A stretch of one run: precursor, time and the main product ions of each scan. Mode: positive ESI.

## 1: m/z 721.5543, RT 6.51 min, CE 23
{"peak_list": [[184.0733,100],[721.5524,19]]}

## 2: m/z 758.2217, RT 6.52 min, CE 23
{"peak_list": [[91.0575,4],[118.0189,3],[134.1030,4],[149.0453,10],[167.0557,13],[184.0734,70],[195.0030,6],[207.9982,9],[221.0843,19],[225.0430,12],[239.0944,20],[281.0511,37],[295.1035,5],[299.0616,100],[313.1159,4],[341.0184,11],[355.0698,32],[359.0286,32],[415.0375,45],[423.9248,4],[429.0883,62],[503.1073,54],[617.5150,9],[697.4796,4],[699.5404,14],[700.4780,17],[700.5518,7]]}

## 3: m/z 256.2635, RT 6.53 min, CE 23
{"peak_list": [[256.2634,100]]}

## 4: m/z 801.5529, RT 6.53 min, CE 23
{"peak_list": [[184.0733,100],[185.0768,3],[219.1746,12],[220.1773,5],[459.2482,2],[784.5902,3]]}

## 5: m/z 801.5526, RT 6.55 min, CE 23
{"peak_list": [[143.1853,3],[155.0291,2],[162.1868,3],[179.0694,3],[184.0733,100],[185.0772,6],[210.9273,3],[219.1744,95],[220.1782,3],[222.0140,12],[400.9995,3],[519.6921,3],[597.9596,3],[616.5325,5],[716.0723,3],[718.6743,3],[734.8097,3]]}

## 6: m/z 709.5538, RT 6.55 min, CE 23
{"peak_list": [[184.0732,100],[185.0770,14],[652.4672,4]]}

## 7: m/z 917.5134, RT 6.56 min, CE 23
{"peak_list": [[102.1278,1],[131.0703,1],[133.0860,1],[177.1127,1],[277.2167,1],[286.9903,22],[382.3752,1],[438.9789,1],[491.2835,1],[603.4113,2],[604.4135,4],[605.4164,1],[647.2557,1],[900.7106,1],[917.5125,100]]}

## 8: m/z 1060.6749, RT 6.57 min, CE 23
{"peak_list": [[898.6194,1],[1060.6752,100]]}

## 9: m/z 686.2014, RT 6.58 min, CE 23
{"peak_list": [[73.0469,7],[136.8967,7],[140.9652,6],[164.0084,7],[174.9818,6],[180.1373,6],[184.0732,52],[185.0764,12],[221.0847,13],[222.0857,6],[239.0954,16],[295.1034,7],[341.0174,7],[343.0151,11],[355.0691,36],[356.0704,20],[357.0673,35],[359.0295,28],[360.0280,7],[361.0262,32],[429.0882,64],[430.0891,50],[431.0869,100],[491.0535,11],[531.6276,6],[545.4549,24],[636.0316,6],[686.2026,15]]}

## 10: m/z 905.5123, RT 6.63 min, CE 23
{"peak_list": [[253.2468,1],[286.9903,24],[305.0001,1],[355.0712,1],[429.0885,1],[517.7806,1],[628.5396,1],[905.5127,100]]}

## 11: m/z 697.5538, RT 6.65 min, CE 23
{"peak_list": [[184.0733,100],[638.4512,3],[697.5539,20]]}

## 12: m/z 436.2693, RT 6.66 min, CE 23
{"peak_list": [[53.5085,94],[58.2324,82],[62.3965,84],[66.7251,78],[84.7802,89],[94.3312,89],[110.3225,83],[133.5723,75],[140.4207,80],[164.7584,83],[278.1688,100],[388.0636,94],[431.6433,88]]}

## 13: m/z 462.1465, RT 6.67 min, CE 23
{"peak_list": [[213.1042,83],[392.2563,81],[395.0988,77],[430.0897,100]]}

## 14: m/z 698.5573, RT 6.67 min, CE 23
{"peak_list": [[184.0733,100],[185.0770,17],[221.0844,2],[239.0946,2],[264.2683,14],[272.2591,2],[295.1029,4],[369.1218,3],[506.4928,5],[518.4927,22],[520.5086,4],[536.5042,4],[698.5573,31]]}

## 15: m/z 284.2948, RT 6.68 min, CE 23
{"peak_list": [[284.2946,100]]}

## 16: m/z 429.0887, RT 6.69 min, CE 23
{"peak_list": [[73.0468,11],[91.0573,10],[149.0448,6],[167.0554,7],[225.0430,2],[341.0175,6],[342.0181,20],[359.0285,30],[360.0287,100],[361.0261,6]]}

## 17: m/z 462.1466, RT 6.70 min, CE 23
{"peak_list": [[52.1316,97],[73.1161,87],[79.0091,93],[80.6420,90],[81.4940,93],[122.1460,87],[167.4863,100],[200.5743,93],[330.7150,98]]}

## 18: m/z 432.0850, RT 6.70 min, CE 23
{"peak_list": [[73.0468,12],[74.0463,2],[75.0436,2],[91.0573,11],[93.0543,2],[149.0449,5],[150.0438,3],[151.0415,3],[167.0555,6],[168.0545,3],[169.0520,3],[227.0400,2],[342.0179,6],[343.0151,12],[344.0154,29],[359.0284,2],[360.0287,24],[361.0262,40],[362.0263,100],[363.0241,5],[432.0870,89]]}

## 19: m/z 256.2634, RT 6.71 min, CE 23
{"peak_list": [[256.2633,100]]}

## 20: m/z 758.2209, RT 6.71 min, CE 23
{"peak_list": [[86.0965,5],[142.9500,3],[146.9819,13],[149.0452,8],[151.8326,3],[167.0555,5],[184.0732,100],[185.0771,8],[186.0783,3],[207.9985,9],[221.0844,16],[225.0423,6],[239.0952,11],[281.0510,31],[287.6866,3],[295.1034,9],[299.0616,93],[316.1780,3],[339.2908,4],[341.0188,13],[355.0698,30],[359.0281,30],[415.0371,32],[416.0368,3],[429.0883,45],[503.1074,45],[552.5016,4],[574.4847,23],[575.4902,12],[612.7304,3],[615.6438,3],[617.4562,6],[617.5131,5],[698.4772,37],[699.4813,16],[758.2208,4]]}

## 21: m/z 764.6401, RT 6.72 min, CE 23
{"peak_list": [[184.0732,3],[482.3819,1],[500.3943,4],[579.5259,1],[581.4537,2],[623.4972,1],[705.4456,3],[764.6394,100]]}

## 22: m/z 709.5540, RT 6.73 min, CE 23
{"peak_list": [[184.0732,100],[709.5533,21]]}

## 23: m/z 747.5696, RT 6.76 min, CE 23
{"peak_list": [[184.0732,100],[563.5023,3],[747.5690,24]]}

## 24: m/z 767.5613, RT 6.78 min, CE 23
{"peak_list": [[184.0732,18],[582.5497,100],[583.5513,4],[626.5212,3],[644.4371,3]]}

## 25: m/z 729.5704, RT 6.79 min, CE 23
{"peak_list": [[184.0732,100],[711.5609,30]]}

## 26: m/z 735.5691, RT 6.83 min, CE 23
{"peak_list": [[164.0083,2],[184.0732,100],[185.0769,14],[595.4699,2],[693.4443,2]]}

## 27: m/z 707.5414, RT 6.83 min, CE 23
{"peak_list": [[184.0731,100],[185.0769,18],[186.0775,5],[566.5183,5],[707.5403,21]]}

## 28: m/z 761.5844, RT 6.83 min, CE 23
{"peak_list": [[184.0732,100],[576.5068,3],[577.5186,31],[761.5858,23]]}

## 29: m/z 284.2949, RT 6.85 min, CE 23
{"peak_list": [[284.2946,100]]}

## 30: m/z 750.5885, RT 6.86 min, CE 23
{"peak_list": [[184.0732,100],[185.0768,12],[609.4875,6],[750.5865,26]]}

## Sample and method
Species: Homo sapiens
Acquired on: Thermo Orbitrap Exploris 240
Time: 48 hours post infection
Material: cultured fibroblast cells
Strain: HFF-hTERT fibroblasts
Treatment: mock infection
This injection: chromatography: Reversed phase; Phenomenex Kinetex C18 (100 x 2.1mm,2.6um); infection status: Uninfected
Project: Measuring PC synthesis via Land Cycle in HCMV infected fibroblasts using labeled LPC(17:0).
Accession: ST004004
